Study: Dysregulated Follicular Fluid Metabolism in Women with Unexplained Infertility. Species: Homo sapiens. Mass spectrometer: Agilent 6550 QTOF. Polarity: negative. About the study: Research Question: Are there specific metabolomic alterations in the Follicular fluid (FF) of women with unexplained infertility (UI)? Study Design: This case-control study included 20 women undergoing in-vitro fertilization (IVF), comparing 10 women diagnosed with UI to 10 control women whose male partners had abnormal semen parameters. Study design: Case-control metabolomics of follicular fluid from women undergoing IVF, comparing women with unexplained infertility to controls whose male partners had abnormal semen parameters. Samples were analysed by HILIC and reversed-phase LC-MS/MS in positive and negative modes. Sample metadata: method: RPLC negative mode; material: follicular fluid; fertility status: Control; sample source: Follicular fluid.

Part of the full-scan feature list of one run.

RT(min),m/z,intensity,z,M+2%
16.75,850.647,1.1e3,-,-
16.78,795.530,2.5e3,1,-
16.78,840.522,1.7e3,1,-
16.78,802.547,1.5e3,-,-
16.78,819.606,1.3e3,-,-
16.78,766.536,1.2e3,-,-
16.78,742.530,1.1e3,-,-
16.80,821.620,2.1e3,-,-
16.80,270.990,1.5e3,-,-
16.80,166.921,9.4e2,-,-
16.84,735.511,1.0e3,-,-
16.88,173.835,1.1e3,-,-
16.88,234.994,1.1e3,-,-
16.88,582.308,8.3e2,-,-
16.90,388.995,1.4e3,-,-
16.90,244.986,1.2e3,-,-
16.90,698.150,6.2e2,-,-
16.94,568.355,1.8e3,-,-
16.94,564.322,1.2e3,-,-
16.94,616.280,1.1e3,-,-
16.94,612.252,7.9e2,-,-
16.94,618.280,7.2e2,-,-
16.94,604.303,6.9e2,-,-
16.94,588.322,5.8e2,-,-
16.94,591.256,5.6e2,-,-
16.97,588.252,2.4e3,1,70
16.97,143.885,2.2e3,-,-
16.97,255.229,1.7e3,-,-
16.97,108.899,1.1e3,-,-
16.97,640.194,9.8e2,-,-
16.97,602.294,9.7e2,-,-
16.97,642.191,9.7e2,-,-
16.97,377.250,8.0e2,-,-
16.97,544.313,7.6e2,-,-
16.97,236.797,7.5e2,-,-
16.97,566.337,7.0e2,-,-
16.97,604.233,6.9e2,-,-
16.97,478.286,6.6e2,-,-
16.99,300.990,1.1e3,-,-
16.99,502.264,8.6e2,-,-
16.99,452.271,7.5e2,-,-
16.99,554.995,6.9e2,-,-
16.99,516.280,6.8e2,-,-
16.99,206.820,5.9e2,-,-
16.99,268.794,5.6e2,-,-
16.99,646.212,5.3e2,-,-
16.99,494.321,5.0e2,-,-
17.02,154.058,6.3e2,-,-
17.02,636.252,5.5e2,-,-
17.06,118.026,6.2e2,-,-
17.07,272.990,8.3e2,-,-
17.07,246.070,6.8e2,-,-
17.09,141.866,8.2e2,-,-
17.09,449.004,6.8e2,-,-
17.09,224.057,5.5e2,-,-
17.12,282.983,6.9e2,-,-
17.12,236.987,5.9e2,-,-
17.12,169.007,5.1e2,-,-
17.16,384.994,6.4e2,-,-
17.17,162.016,1.0e3,-,-
17.17,399.002,7.9e2,-,-
17.17,214.990,6.7e2,-,-
17.17,238.987,5.4e2,-,-
17.17,238.793,4.1e2,-,-
17.17,167.833,4.1e2,-,-
17.17,137.018,4.0e2,-,-
17.19,290.997,6.0e2,-,-
17.19,212.991,5.9e2,-,-
17.19,188.991,4.7e2,-,-
17.19,220.851,4.4e2,-,-
17.19,344.969,3.6e2,-,-
17.22,280.984,7.5e2,-,-
17.22,202.800,4.3e2,-,-
17.24,143.882,1.1e3,-,-
17.24,244.980,5.7e2,-,-
17.24,234.994,5.1e2,-,-
17.24,185.002,4.6e2,-,-
17.24,233.798,3.5e2,-,-
17.25,234.795,6.1e2,-,-
17.25,196.982,5.8e2,-,-
17.25,268.981,5.3e2,-,-
17.25,121.026,5.1e2,-,-
17.25,270.983,5.0e2,-,-
17.25,137.000,4.8e2,-,-
17.27,136.860,1.3e3,-,-
17.27,175.834,6.0e2,-,-
17.27,288.980,3.4e2,-,-
17.29,236.794,4.9e2,-,-
17.29,212.995,4.3e2,-,-
17.29,128.032,3.0e2,-,-
17.32,220.982,6.8e2,-,-
17.32,306.996,3.8e2,-,-
17.33,198.952,1.0e3,-,-
17.33,324.988,5.1e2,-,-
17.33,377.079,2.8e2,-,-
17.35,263.848,4.7e2,-,-
17.35,174.997,4.2e2,-,-
17.35,266.793,3.3e2,-,-
17.35,126.879,2.6e2,-,-
17.37,139.953,6.4e2,-,-
